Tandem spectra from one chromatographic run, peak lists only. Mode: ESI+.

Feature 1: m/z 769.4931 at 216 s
[129.092 5]
[260.185 5]
[325.118 4]
[430.861 4]
[432.734 4]
[497.759 5]
[508.866 4]
[544.987 5]
[646.424 4]
[702.773 4]
[725.031 5]
[730.957 5]
[732.117 4]
[769.493 100]

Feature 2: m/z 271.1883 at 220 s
[110.108 5]
[180.156 3]
[201.055 6]
[202.053 4]
[215.176 6]
[234.191 5]
[255.157 3]
[271.187 100]

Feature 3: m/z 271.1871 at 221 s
[90.997 15]
[185.837 25]
[206.933 11]
[244.992 12]
[251.198 11]
[255.166 13]
[271.186 100]

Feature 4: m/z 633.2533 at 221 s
[184.951 4]
[189.099 6]
[255.113 6]
[272.159 5]
[299.142 20]
[300.143 8]
[333.138 5]
[393.156 4]
[409.197 4]
[411.116 4]
[417.195 4]
[427.146 6]
[429.165 5]
[633.257 100]

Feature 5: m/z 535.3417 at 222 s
[89.057 68]
[147.109 73]
[165.099 84]
[177.109 93]
[204.144 82]
[239.043 77]
[305.209 86]
[393.893 100]
[427.217 80]
[462.909 70]
[492.836 70]
[521.206 75]
[532.818 80]
[533.315 100]

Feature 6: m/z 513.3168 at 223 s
[103.063 8]
[130.096 8]
[133.081 8]
[198.132 9]
[199.093 7]
[233.111 8]
[280.235 7]
[297.254 7]
[359.014 10]
[386.810 9]
[398.066 8]
[453.448 7]
[473.188 9]
[513.314 100]

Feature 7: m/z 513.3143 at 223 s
[90.066 5]
[97.068 6]
[133.086 15]
[165.100 6]
[176.122 7]
[179.001 6]
[184.109 5]
[205.144 4]
[275.087 6]
[404.764 5]
[426.051 5]
[510.313 6]
[510.807 5]
[513.317 100]

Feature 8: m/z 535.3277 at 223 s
[89.059 11]
[133.078 5]
[147.099 5]
[191.127 6]
[235.138 5]
[347.194 5]
[404.911 6]
[412.935 6]
[426.988 8]
[437.102 6]
[494.110 9]
[530.907 5]
[532.329 6]
[535.326 100]

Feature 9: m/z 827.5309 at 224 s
[85.105 5]
[256.085 5]
[364.845 4]
[447.026 6]
[586.969 7]
[656.959 6]
[672.652 5]
[695.914 6]
[708.869 5]
[744.008 4]
[791.150 5]
[794.951 4]
[824.340 5]
[827.532 100]

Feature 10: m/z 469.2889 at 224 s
[89.058 5]
[94.070 6]
[103.074 19]
[129.088 5]
[147.099 4]
[162.109 4]
[216.183 4]
[238.924 4]
[292.979 5]
[328.943 4]
[355.227 5]
[457.915 4]
[466.286 5]
[469.289 100]

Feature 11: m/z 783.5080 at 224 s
[80.947 5]
[328.929 6]
[398.123 5]
[423.691 5]
[614.993 6]
[618.793 5]
[620.653 5]
[662.950 5]
[667.317 5]
[691.208 5]
[724.886 5]
[781.463 7]
[781.774 5]
[783.508 100]

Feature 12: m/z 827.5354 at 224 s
[123.041 5]
[168.938 7]
[176.038 7]
[256.144 8]
[432.261 6]
[466.567 5]
[490.212 7]
[524.951 6]
[555.007 5]
[648.777 7]
[682.783 5]
[704.400 5]
[792.120 5]
[827.530 100]

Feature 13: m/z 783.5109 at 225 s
[129.135 6]
[143.106 6]
[255.873 6]
[387.120 5]
[467.106 5]
[483.976 5]
[623.398 5]
[640.948 5]
[654.980 5]
[691.384 5]
[709.073 6]
[709.887 5]
[742.926 10]
[783.506 100]

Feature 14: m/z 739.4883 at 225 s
[136.057 11]
[145.087 9]
[175.030 11]
[240.063 14]
[241.135 11]
[308.862 10]
[389.689 9]
[504.961 9]
[593.659 13]
[609.971 9]
[625.815 9]
[639.690 11]
[653.197 10]
[739.484 100]

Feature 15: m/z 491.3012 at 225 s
[89.060 19]
[103.078 19]
[147.107 15]
[216.921 12]
[235.989 9]
[300.146 10]
[343.887 11]
[350.896 11]
[353.251 10]
[394.097 12]
[443.989 11]
[447.129 11]
[489.477 11]
[491.298 100]

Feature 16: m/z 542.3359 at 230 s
[85.059 5]
[103.078 7]
[131.068 11]
[173.114 5]
[191.114 5]
[238.150 7]
[247.033 5]
[249.165 7]
[411.223 6]
[416.475 5]
[465.274 7]
[522.957 7]
[539.322 5]
[542.336 100]

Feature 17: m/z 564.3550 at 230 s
[87.079 12]
[89.060 11]
[101.097 11]
[198.130 14]
[205.141 10]
[267.160 19]
[290.170 12]
[300.884 9]
[353.199 10]
[385.989 13]
[395.246 9]
[523.149 10]
[561.846 9]
[564.354 100]

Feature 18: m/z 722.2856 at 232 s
[299.140 83]
[300.135 9]
[318.910 11]
[342.691 9]
[386.854 9]
[389.809 13]
[406.146 20]
[418.140 100]
[419.147 25]
[420.136 22]
[485.439 11]
[492.996 12]
[704.271 29]
[705.287 10]

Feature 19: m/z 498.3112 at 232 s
[89.063 7]
[117.089 6]
[133.085 7]
[141.064 4]
[142.938 4]
[147.101 5]
[165.100 8]
[197.074 5]
[226.948 5]
[283.243 10]
[311.209 5]
[325.098 5]
[495.300 6]
[498.306 100]

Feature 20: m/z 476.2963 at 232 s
[89.049 5]
[131.045 6]
[133.083 7]
[161.133 6]
[176.059 5]
[227.119 6]
[284.254 5]
[301.248 10]
[302.939 4]
[347.215 5]
[352.309 5]
[376.031 5]
[431.123 5]
[476.295 100]

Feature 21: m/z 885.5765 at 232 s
[147.103 7]
[392.929 8]
[414.710 7]
[531.697 8]
[575.003 10]
[611.020 8]
[709.967 9]
[716.973 8]
[749.759 11]
[779.840 8]
[797.954 7]
[856.569 8]
[883.546 7]
[885.566 100]

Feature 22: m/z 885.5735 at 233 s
[190.045 11]
[322.816 11]
[409.233 12]
[477.894 12]
[498.146 12]
[592.821 11]
[598.211 16]
[626.779 12]
[746.309 12]
[795.297 12]
[850.917 15]
[882.231 20]
[882.924 20]
[885.581 100]

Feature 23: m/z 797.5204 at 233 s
[246.028 8]
[310.001 9]
[344.916 7]
[350.742 8]
[361.150 7]
[364.787 9]
[571.156 9]
[605.185 8]
[611.029 7]
[662.644 7]
[667.056 8]
[680.859 7]
[727.891 7]
[797.518 100]

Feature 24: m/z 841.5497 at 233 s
[146.091 10]
[221.151 13]
[426.242 9]
[446.777 10]
[481.193 10]
[482.857 9]
[483.129 8]
[502.978 8]
[512.765 9]
[608.372 14]
[642.834 9]
[660.326 16]
[758.191 13]
[841.551 100]

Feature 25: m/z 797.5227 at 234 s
[176.892 9]
[226.893 13]
[230.949 17]
[383.236 10]
[464.777 9]
[528.949 12]
[534.961 9]
[650.005 18]
[698.945 13]
[700.057 13]
[708.999 11]
[724.973 11]
[729.062 10]
[797.525 100]

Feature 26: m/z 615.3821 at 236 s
[117.093 12]
[161.111 11]
[202.120 13]
[251.151 13]
[258.139 12]
[258.192 11]
[271.135 14]
[335.032 12]
[338.016 11]
[453.067 11]
[529.359 11]
[558.037 13]
[579.370 15]
[615.379 100]

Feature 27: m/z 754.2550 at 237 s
[211.935 11]
[286.131 42]
[299.138 100]
[300.141 30]
[317.097 20]
[329.095 9]
[450.112 30]
[451.103 9]
[452.121 8]
[468.134 29]
[498.310 12]
[584.267 95]
[585.266 36]
[754.262 17]

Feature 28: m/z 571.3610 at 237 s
[89.052 5]
[103.074 10]
[145.123 8]
[147.103 9]
[177.116 5]
[191.121 5]
[207.143 5]
[227.168 5]
[347.026 6]
[367.248 6]
[377.298 5]
[439.286 5]
[534.055 5]
[571.355 100]

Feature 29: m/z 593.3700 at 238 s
[89.058 17]
[133.080 12]
[147.098 11]
[283.140 11]
[308.118 12]
[373.923 8]
[394.909 9]
[477.280 8]
[544.352 9]
[559.114 11]
[590.353 16]
[590.858 8]
[591.391 16]
[593.367 100]

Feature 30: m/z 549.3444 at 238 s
[83.021 7]
[103.074 12]
[147.110 9]
[167.113 13]
[201.122 8]
[216.134 6]
[239.117 6]
[251.119 6]
[308.139 7]
[346.725 8]
[530.196 9]
[531.200 7]
[547.831 6]
[549.345 100]

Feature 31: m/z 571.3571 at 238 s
[75.065 6]
[103.067 9]
[133.082 7]
[150.089 8]
[212.148 8]
[222.089 6]
[357.173 7]
[384.840 6]
[391.233 8]
[412.144 5]
[489.006 5]
[563.991 5]
[569.192 6]
[571.355 100]

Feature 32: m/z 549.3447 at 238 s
[89.058 13]
[103.075 5]
[148.108 6]
[198.134 5]
[281.261 6]
[299.116 7]
[339.098 5]
[347.224 5]
[446.819 4]
[452.234 6]
[498.822 4]
[530.193 6]
[531.203 5]
[549.344 100]

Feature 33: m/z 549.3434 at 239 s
[117.096 6]
[133.087 10]
[180.121 6]
[260.159 7]
[287.240 6]
[299.096 4]
[324.092 6]
[342.099 5]
[377.205 5]
[414.158 4]
[424.285 6]
[512.318 4]
[535.342 4]
[549.340 100]

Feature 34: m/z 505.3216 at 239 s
[87.079 7]
[89.061 7]
[170.858 9]
[173.095 8]
[191.124 12]
[282.110 9]
[289.185 9]
[301.169 11]
[327.231 7]
[343.179 8]
[424.098 8]
[444.984 10]
[466.282 8]
[505.316 100]

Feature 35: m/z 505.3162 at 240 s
[87.044 5]
[91.054 6]
[131.074 5]
[131.109 17]
[147.099 4]
[170.947 4]
[205.144 11]
[239.153 5]
[329.826 5]
[340.862 7]
[397.179 5]
[423.073 5]
[502.806 5]
[505.318 100]

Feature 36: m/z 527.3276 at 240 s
[105.088 9]
[147.100 12]
[157.116 7]
[195.116 8]
[205.146 6]
[216.072 7]
[239.130 8]
[249.176 10]
[260.059 7]
[292.894 7]
[325.114 8]
[503.005 7]
[506.953 7]
[527.332 100]

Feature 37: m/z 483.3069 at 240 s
[99.079 60]
[102.066 71]
[103.073 58]
[147.099 100]
[154.110 82]
[161.102 47]
[226.971 85]
[423.212 44]
[427.317 67]
[452.244 60]
[461.254 45]
[466.305 51]
[472.064 62]
[480.294 49]

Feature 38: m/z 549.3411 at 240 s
[133.088 8]
[147.104 6]
[161.117 7]
[235.144 8]
[301.129 6]
[351.134 8]
[402.814 6]
[410.944 7]
[414.813 6]
[422.766 6]
[453.179 6]
[533.134 11]
[547.355 11]
[549.339 100]

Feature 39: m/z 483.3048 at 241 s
[80.947 10]
[89.061 11]
[103.077 13]
[152.069 9]
[227.122 10]
[288.139 9]
[300.156 17]
[303.872 10]
[324.845 12]
[338.061 13]
[394.911 12]
[433.246 9]
[440.776 12]
[483.299 100]

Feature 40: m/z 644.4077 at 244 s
[89.061 24]
[101.040 8]
[147.103 10]
[165.103 8]
[177.115 17]
[265.086 8]
[307.236 9]
[384.906 9]
[416.906 6]
[502.183 7]
[524.905 7]
[575.091 8]
[589.268 7]
[644.405 100]

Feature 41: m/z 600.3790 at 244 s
[89.061 10]
[133.087 13]
[156.965 6]
[173.114 6]
[205.137 9]
[216.129 6]
[347.711 7]
[381.233 6]
[505.036 7]
[512.326 8]
[548.624 6]
[555.121 9]
[561.049 8]
[600.379 100]

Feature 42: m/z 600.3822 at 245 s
[117.081 5]
[143.085 5]
[147.104 11]
[149.102 5]
[175.096 5]
[213.135 7]
[220.149 5]
[234.163 5]
[249.172 4]
[252.793 6]
[300.841 5]
[505.295 5]
[598.384 5]
[600.376 100]

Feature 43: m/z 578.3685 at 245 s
[87.079 7]
[89.060 5]
[133.075 5]
[219.155 5]
[281.208 6]
[338.222 5]
[350.973 5]
[450.012 7]
[477.265 7]
[487.032 5]
[494.978 6]
[516.919 6]
[517.105 5]
[578.361 100]

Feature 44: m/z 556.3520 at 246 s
[103.076 4]
[147.099 7]
[177.110 4]
[203.133 5]
[205.146 5]
[249.168 7]
[260.160 5]
[285.158 7]
[401.250 4]
[468.817 6]
[501.020 5]
[503.018 4]
[553.840 4]
[556.352 100]

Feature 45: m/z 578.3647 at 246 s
[87.083 7]
[133.079 11]
[165.100 6]
[175.070 6]
[176.114 9]
[181.197 9]
[270.042 6]
[285.164 6]
[349.153 7]
[404.966 7]
[522.321 8]
[575.342 6]
[576.634 10]
[578.361 100]

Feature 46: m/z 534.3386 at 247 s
[87.044 6]
[89.030 7]
[152.117 7]
[161.117 6]
[235.073 6]
[245.982 6]
[263.183 8]
[349.768 6]
[421.031 6]
[458.271 6]
[470.742 6]
[473.021 6]
[493.059 6]
[534.333 100]

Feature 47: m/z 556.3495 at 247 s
[87.078 10]
[99.041 11]
[190.138 12]
[236.913 10]
[239.165 10]
[250.117 16]
[271.157 10]
[280.184 10]
[340.710 9]
[419.121 12]
[423.880 10]
[485.260 11]
[536.082 9]
[556.345 100]

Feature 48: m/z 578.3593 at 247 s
[90.062 7]
[103.042 9]
[127.114 8]
[179.110 9]
[191.125 7]
[253.170 9]
[273.900 12]
[298.934 8]
[349.042 9]
[410.897 8]
[482.786 7]
[523.253 10]
[552.821 10]
[578.363 100]

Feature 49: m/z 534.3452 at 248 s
[147.100 16]
[191.126 12]
[198.133 10]
[217.034 9]
[369.200 14]
[415.282 9]
[431.236 9]
[469.113 14]
[493.242 11]
[496.212 9]
[514.793 12]
[531.286 12]
[532.223 9]
[534.340 100]

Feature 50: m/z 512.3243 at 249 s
[80.950 10]
[133.084 9]
[135.004 11]
[179.109 8]
[186.116 13]
[217.033 13]
[219.159 9]
[229.194 11]
[335.290 11]
[420.895 9]
[487.122 11]
[498.287 13]
[510.257 12]
[512.320 100]

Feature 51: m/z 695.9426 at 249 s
[145.084 20]
[284.888 17]
[285.005 15]
[318.201 37]
[450.258 16]
[473.217 16]
[543.142 19]
[652.023 15]
[652.977 18]
[662.299 16]
[692.970 16]
[694.393 17]
[694.439 16]
[695.942 100]

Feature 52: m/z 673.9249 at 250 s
[87.079 18]
[89.063 16]
[133.085 32]
[205.133 14]
[291.212 15]
[373.094 16]
[437.176 14]
[555.203 14]
[561.128 22]
[563.306 17]
[587.156 15]
[644.408 14]
[666.599 16]
[673.926 100]

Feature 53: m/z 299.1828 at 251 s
[95.084 7]
[217.004 7]
[224.202 10]
[241.054 6]
[254.182 7]
[257.247 4]
[265.146 10]
[299.182 100]

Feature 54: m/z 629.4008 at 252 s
[101.090 8]
[165.099 10]
[205.144 8]
[260.097 6]
[327.159 7]
[332.105 6]
[383.030 9]
[386.178 8]
[543.185 7]
[555.495 8]
[559.832 6]
[603.534 9]
[626.394 6]
[629.392 100]

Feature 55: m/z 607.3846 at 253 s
[165.100 15]
[177.106 9]
[243.021 9]
[269.158 9]
[353.419 10]
[375.177 8]
[435.340 7]
[444.069 8]
[503.222 9]
[542.926 9]
[546.257 9]
[547.130 8]
[605.394 12]
[607.384 100]

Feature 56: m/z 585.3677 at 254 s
[89.067 9]
[294.718 8]
[299.143 37]
[316.010 8]
[343.170 11]
[344.134 12]
[356.930 10]
[359.290 10]
[447.139 7]
[518.720 8]
[523.199 8]
[576.054 8]
[583.240 10]
[585.373 100]

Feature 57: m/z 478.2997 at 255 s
[145.121 12]
[187.135 9]
[337.272 100]
[338.276 30]
[342.826 11]
[347.234 11]
[351.130 10]
[360.973 10]
[387.266 10]
[392.818 9]
[412.836 11]
[460.287 28]
[475.329 14]
[476.291 15]

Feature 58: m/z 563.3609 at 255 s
[89.059 11]
[117.089 7]
[161.122 9]
[176.121 7]
[294.228 8]
[315.950 7]
[394.752 7]
[459.956 8]
[485.838 7]
[502.206 8]
[503.192 7]
[560.000 8]
[560.348 7]
[563.356 100]

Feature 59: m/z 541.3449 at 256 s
[89.059 17]
[147.101 16]
[149.057 11]
[201.130 12]
[203.159 11]
[210.132 14]
[362.283 10]
[364.842 11]
[433.315 10]
[459.005 13]
[495.930 11]
[505.327 12]
[539.324 13]
[541.342 100]

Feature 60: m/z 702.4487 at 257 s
[250.940 10]
[269.909 9]
[303.153 9]
[323.096 15]
[446.844 10]
[459.114 9]
[521.098 10]
[524.904 13]
[613.014 9]
[644.017 100]
[644.981 16]
[645.323 9]
[700.466 9]
[702.446 82]

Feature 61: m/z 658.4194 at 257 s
[103.040 12]
[158.090 12]
[161.115 10]
[223.139 12]
[265.161 11]
[274.886 13]
[387.147 10]
[415.270 10]
[565.977 11]
[599.009 12]
[634.868 10]
[655.345 11]
[655.407 12]
[658.417 100]

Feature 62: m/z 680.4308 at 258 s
[101.058 12]
[197.117 10]
[197.157 11]
[240.104 11]
[389.160 12]
[435.139 16]
[470.955 11]
[561.167 10]
[580.781 11]
[634.976 18]
[647.638 12]
[655.381 11]
[663.042 12]
[680.430 100]

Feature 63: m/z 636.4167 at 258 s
[89.061 21]
[101.093 12]
[103.058 10]
[103.068 11]
[133.083 11]
[139.039 11]
[161.117 25]
[261.163 11]
[278.194 11]
[283.155 12]
[615.374 12]
[633.420 15]
[634.330 14]
[636.408 100]

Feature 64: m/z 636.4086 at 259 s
[128.954 12]
[134.998 9]
[147.098 11]
[219.154 12]
[386.771 10]
[402.869 12]
[498.251 14]
[548.320 10]
[576.303 9]
[578.207 10]
[614.372 11]
[633.387 12]
[633.422 11]
[636.401 100]

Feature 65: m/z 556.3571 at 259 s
[89.060 21]
[159.136 11]
[193.130 13]
[208.136 13]
[210.992 13]
[295.678 14]
[300.104 13]
[418.717 13]
[474.832 11]
[534.345 11]
[535.312 11]
[550.478 17]
[554.351 12]
[556.349 100]

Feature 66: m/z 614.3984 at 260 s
[103.077 13]
[192.888 11]
[235.155 12]
[259.116 11]
[295.208 14]
[364.299 12]
[425.228 12]
[432.914 14]
[477.312 13]
[526.310 11]
[543.295 12]
[576.021 13]
[611.365 12]
[614.394 100]

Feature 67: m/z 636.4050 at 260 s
[133.082 7]
[190.111 11]
[190.131 6]
[192.126 8]
[238.149 8]
[265.163 10]
[303.225 8]
[381.281 6]
[426.788 9]
[507.184 8]
[561.735 8]
[623.401 8]
[628.251 7]
[636.401 100]

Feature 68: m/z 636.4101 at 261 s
[209.120 10]
[266.174 13]
[295.206 9]
[296.167 11]
[374.221 8]
[439.190 9]
[451.297 8]
[507.480 9]
[539.176 11]
[551.093 11]
[567.114 13]
[583.789 8]
[597.227 11]
[636.403 100]

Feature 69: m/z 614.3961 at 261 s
[89.063 11]
[115.081 7]
[172.089 8]
[176.122 11]
[176.897 7]
[178.053 7]
[187.109 9]
[221.064 7]
[267.162 7]
[304.123 8]
[467.866 9]
[596.195 7]
[612.704 9]
[614.394 100]

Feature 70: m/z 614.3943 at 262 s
[101.062 12]
[147.103 9]
[159.062 9]
[200.027 8]
[209.134 10]
[261.102 8]
[321.228 8]
[384.689 11]
[407.148 8]
[446.931 8]
[468.735 9]
[555.209 9]
[584.278 8]
[614.395 100]

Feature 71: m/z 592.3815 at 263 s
[80.945 11]
[103.079 11]
[107.976 10]
[115.072 11]
[172.104 12]
[208.132 11]
[231.153 14]
[296.176 15]
[351.102 17]
[362.818 11]
[401.829 11]
[545.210 10]
[552.146 10]
[592.377 100]

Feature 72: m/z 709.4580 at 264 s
[89.061 90]
[97.090 61]
[101.058 69]
[129.071 69]
[145.103 73]
[229.196 59]
[281.210 65]
[377.203 63]
[379.730 65]
[380.954 71]
[600.029 67]
[608.934 69]
[614.640 100]
[706.973 61]

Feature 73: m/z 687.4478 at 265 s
[103.075 85]
[157.104 100]
[159.133 95]
[167.037 95]
[218.867 82]
[285.156 85]
[315.163 82]
[442.780 97]
[507.271 100]
[573.213 85]
[597.481 90]
[648.987 82]
[657.061 90]
[684.951 82]

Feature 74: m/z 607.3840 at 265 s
[204.990 9]
[213.163 10]
[219.158 12]
[289.249 14]
[295.225 9]
[301.006 10]
[305.171 10]
[313.210 16]
[391.182 9]
[464.770 11]
[482.088 11]
[570.857 10]
[605.381 10]
[607.382 100]

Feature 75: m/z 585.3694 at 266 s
[87.048 16]
[88.048 12]
[89.063 10]
[129.092 11]
[249.156 12]
[341.845 11]
[346.889 9]
[383.703 10]
[525.114 10]
[529.255 10]
[564.010 11]
[582.870 12]
[583.175 11]
[585.369 100]

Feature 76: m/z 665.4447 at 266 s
[89.059 73]
[101.094 100]
[326.901 62]
[347.118 96]
[371.190 98]
[381.890 73]
[438.110 78]
[456.139 71]
[495.359 62]
[524.280 62]
[576.086 71]
[628.153 96]
[644.866 96]
[662.405 73]

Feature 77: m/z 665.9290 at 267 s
[89.062 22]
[101.058 22]
[140.071 20]
[147.106 37]
[171.138 24]
[187.099 20]
[254.164 22]
[267.181 20]
[269.128 19]
[300.183 27]
[306.050 22]
[509.301 27]
[622.012 20]
[665.925 100]

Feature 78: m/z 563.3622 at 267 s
[177.116 76]
[190.151 71]
[231.140 81]
[241.104 67]
[299.315 69]
[303.158 71]
[307.216 88]
[346.183 67]
[371.843 67]
[374.232 100]
[400.892 76]
[541.311 79]
[547.247 76]
[561.370 69]

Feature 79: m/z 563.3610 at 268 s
[101.094 8]
[103.076 11]
[133.093 9]
[203.162 8]
[237.162 10]
[288.151 8]
[301.068 9]
[325.103 8]
[395.260 8]
[456.672 8]
[530.299 10]
[544.342 13]
[561.394 9]
[563.357 100]

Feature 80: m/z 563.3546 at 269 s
[115.114 8]
[133.088 17]
[145.122 7]
[205.141 6]
[261.202 5]
[299.127 4]
[335.124 5]
[335.278 7]
[379.338 5]
[385.269 6]
[481.995 5]
[544.339 8]
[560.379 5]
[563.359 100]

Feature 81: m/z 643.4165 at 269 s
[133.086 12]
[161.113 10]
[173.076 8]
[177.112 9]
[205.142 17]
[252.109 8]
[260.975 8]
[313.211 14]
[319.223 8]
[348.798 8]
[408.238 8]
[435.825 8]
[470.164 14]
[643.414 100]

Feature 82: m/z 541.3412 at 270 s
[115.117 10]
[208.135 10]
[232.104 16]
[246.994 10]
[320.990 11]
[358.803 10]
[361.929 9]
[413.053 13]
[448.873 9]
[468.368 9]
[499.075 9]
[500.305 9]
[539.332 26]
[541.348 100]

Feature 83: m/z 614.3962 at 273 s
[101.097 6]
[133.085 7]
[203.165 7]
[301.169 7]
[339.227 8]
[340.901 7]
[414.868 6]
[433.240 8]
[469.202 9]
[510.918 7]
[582.369 9]
[611.321 7]
[611.920 12]
[614.395 100]

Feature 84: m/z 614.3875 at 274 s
[162.919 6]
[205.147 8]
[216.899 6]
[272.857 6]
[299.133 6]
[351.029 6]
[351.212 6]
[405.136 6]
[489.279 8]
[494.659 6]
[501.829 6]
[581.247 6]
[589.344 6]
[614.393 100]

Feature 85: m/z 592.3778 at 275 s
[117.091 6]
[133.085 5]
[145.084 8]
[201.129 5]
[289.169 9]
[310.712 5]
[337.105 6]
[429.178 5]
[437.186 6]
[523.951 5]
[538.767 5]
[557.259 6]
[559.140 5]
[592.380 100]

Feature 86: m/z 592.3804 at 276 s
[83.086 7]
[159.137 8]
[259.172 7]
[287.184 10]
[292.106 8]
[296.185 8]
[301.154 15]
[365.147 7]
[389.238 8]
[418.272 7]
[442.992 7]
[508.119 7]
[589.371 8]
[592.383 100]

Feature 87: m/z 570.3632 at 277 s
[107.084 12]
[175.134 11]
[284.841 10]
[354.195 10]
[357.169 14]
[382.965 11]
[415.841 11]
[452.135 10]
[472.791 10]
[532.832 10]
[546.153 13]
[567.896 14]
[568.675 14]
[570.360 100]

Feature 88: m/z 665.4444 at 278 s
[133.088 100]
[145.090 56]
[164.113 61]
[177.107 61]
[259.169 49]
[319.163 58]
[320.254 75]
[335.220 59]
[394.233 65]
[492.278 58]
[622.170 51]
[628.422 54]
[651.250 59]
[663.408 49]

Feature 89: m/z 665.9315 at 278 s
[133.079 10]
[169.117 11]
[226.170 15]
[274.894 11]
[309.213 16]
[394.250 13]
[407.014 10]
[499.303 15]
[537.830 14]
[604.952 12]
[622.022 16]
[663.357 13]
[664.416 17]
[665.926 100]

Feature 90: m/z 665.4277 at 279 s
[115.010 6]
[145.123 7]
[238.057 8]
[267.167 6]
[289.192 8]
[305.209 7]
[311.883 6]
[332.220 6]
[544.648 6]
[546.253 6]
[567.633 7]
[575.891 6]
[614.376 6]
[665.424 100]

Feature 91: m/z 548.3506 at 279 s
[88.046 13]
[147.099 11]
[161.117 13]
[163.051 13]
[176.971 11]
[239.001 11]
[283.185 12]
[368.272 11]
[449.212 11]
[475.173 11]
[485.375 18]
[545.300 23]
[546.348 12]
[548.349 100]

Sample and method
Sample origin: Homo sapiens
Acquired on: maXis
Study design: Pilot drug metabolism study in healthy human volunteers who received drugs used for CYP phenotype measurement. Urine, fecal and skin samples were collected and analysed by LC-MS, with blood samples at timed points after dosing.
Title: DrugMetabolism
